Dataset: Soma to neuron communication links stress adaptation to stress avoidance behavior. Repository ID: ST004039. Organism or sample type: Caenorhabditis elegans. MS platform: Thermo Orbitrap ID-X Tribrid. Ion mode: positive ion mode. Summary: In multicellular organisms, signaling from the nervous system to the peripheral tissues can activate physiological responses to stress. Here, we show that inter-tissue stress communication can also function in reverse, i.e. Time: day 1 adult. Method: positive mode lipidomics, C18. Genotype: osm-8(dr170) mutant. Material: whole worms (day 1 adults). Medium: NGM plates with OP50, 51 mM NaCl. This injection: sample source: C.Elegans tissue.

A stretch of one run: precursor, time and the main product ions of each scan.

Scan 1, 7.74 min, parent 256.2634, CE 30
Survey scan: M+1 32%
61.411 12
63.501 13
72.692 13
91.674 14
145.914 16
194.008 14
256.263 100

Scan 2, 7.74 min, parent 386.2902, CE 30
59.061 21
88.112 100
109.065 28
119.856 18

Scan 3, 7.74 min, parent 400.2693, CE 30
88.112 100
113.061 35
376.459 33
396.141 35

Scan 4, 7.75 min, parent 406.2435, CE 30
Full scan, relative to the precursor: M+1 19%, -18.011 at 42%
85.582 42
88.112 100

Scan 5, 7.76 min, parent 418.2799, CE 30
59.060 40
74.096 51
88.112 100
241.847 31

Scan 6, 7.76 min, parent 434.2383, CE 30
59.061 56
74.096 49
88.112 100
97.065 44
220.149 40
423.378 38

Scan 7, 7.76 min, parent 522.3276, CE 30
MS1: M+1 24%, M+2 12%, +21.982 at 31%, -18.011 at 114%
88.112 100
99.045 44
102.128 43
115.076 52
274.132 39

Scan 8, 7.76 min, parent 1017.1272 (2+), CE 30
166.159 43
202.107 10
216.122 27
367.259 11
467.316 9
485.288 9
499.305 7
608.907 9
650.432 8
782.479 6
791.531 7
850.540 10
999.138 90
999.638 100
1000.145 19
1017.135 12
1832.134 23
1833.126 14

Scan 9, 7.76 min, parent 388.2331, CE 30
59.060 17
80.881 14
88.112 100
90.935 13

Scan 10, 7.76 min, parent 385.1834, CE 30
70.075 46
79.915 44
88.112 52
97.065 100
109.064 53
123.042 58
181.082 51
252.314 50
273.871 44

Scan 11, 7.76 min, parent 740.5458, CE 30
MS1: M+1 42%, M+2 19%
88.112 100
184.073 63

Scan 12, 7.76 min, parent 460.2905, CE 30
50.014 31
59.060 50
88.112 95
102.128 66
119.086 100
159.066 95
334.304 31
370.897 36
383.315 71

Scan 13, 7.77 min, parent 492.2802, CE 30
88.112 55
102.128 100
107.868 38
132.821 37
172.963 41

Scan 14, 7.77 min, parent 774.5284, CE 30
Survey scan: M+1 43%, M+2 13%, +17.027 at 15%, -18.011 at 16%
86.097 40
90.674 34
103.502 32
108.468 36
158.464 34
184.073 100
330.920 31

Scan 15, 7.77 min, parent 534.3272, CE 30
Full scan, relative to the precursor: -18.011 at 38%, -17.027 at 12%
59.060 86
70.914 82
73.020 82
99.044 100
153.122 90
209.255 74
259.129 81

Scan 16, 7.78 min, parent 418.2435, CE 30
59.048 35
68.049 39
74.097 48
88.112 100
99.044 40
113.059 34
219.901 32

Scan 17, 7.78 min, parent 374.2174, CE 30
65.914 29
74.096 27
88.112 100
284.884 27
318.735 29

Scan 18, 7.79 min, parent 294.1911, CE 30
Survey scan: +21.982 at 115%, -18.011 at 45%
63.903 96
93.662 91
98.702 100
271.810 93

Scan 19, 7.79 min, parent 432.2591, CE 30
74.097 15
81.450 18
82.358 17
88.112 100
110.263 17
148.500 15

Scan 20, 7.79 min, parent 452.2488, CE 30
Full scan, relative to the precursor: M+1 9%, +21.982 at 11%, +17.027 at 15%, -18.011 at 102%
86.059 44
88.112 53
133.085 100
148.151 39
239.148 46
412.336 41

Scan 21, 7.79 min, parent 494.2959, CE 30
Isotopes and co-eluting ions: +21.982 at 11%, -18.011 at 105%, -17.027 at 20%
59.060 100
86.096 58
88.111 66
111.982 65

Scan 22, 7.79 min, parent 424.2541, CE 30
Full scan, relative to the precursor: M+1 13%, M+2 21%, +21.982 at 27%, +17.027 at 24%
56.439 63
59.218 64
59.514 67
74.796 73
93.307 68
107.688 72
133.086 100
421.325 70

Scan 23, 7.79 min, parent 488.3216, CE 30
55.147 28
67.097 26
88.112 100
95.329 26
113.305 29
132.365 29
139.249 27
170.522 27
245.239 28

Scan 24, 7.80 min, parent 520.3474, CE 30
88.112 100
99.044 43
99.891 38
102.127 50
152.140 40
169.086 40
218.958 43
262.917 44
353.985 42

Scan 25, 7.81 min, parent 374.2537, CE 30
74.096 43
88.112 100
153.904 34
214.169 33
279.115 35

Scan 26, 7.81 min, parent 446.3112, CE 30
57.037 19
57.116 23
88.112 100
140.188 21
241.272 20

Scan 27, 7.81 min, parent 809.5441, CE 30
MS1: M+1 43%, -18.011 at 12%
184.073 100
221.026 24
233.789 23
339.289 41
432.912 29
450.335 25
623.507 77
794.596 24

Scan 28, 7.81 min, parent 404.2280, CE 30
74.096 21
75.349 21
88.112 100
103.541 23
146.650 22
149.760 21
273.794 22

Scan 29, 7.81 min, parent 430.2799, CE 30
66.925 22
88.112 100
149.886 24
392.972 25

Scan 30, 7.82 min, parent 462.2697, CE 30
64.996 34
80.919 37
88.112 100
97.065 45
102.128 88
123.117 32
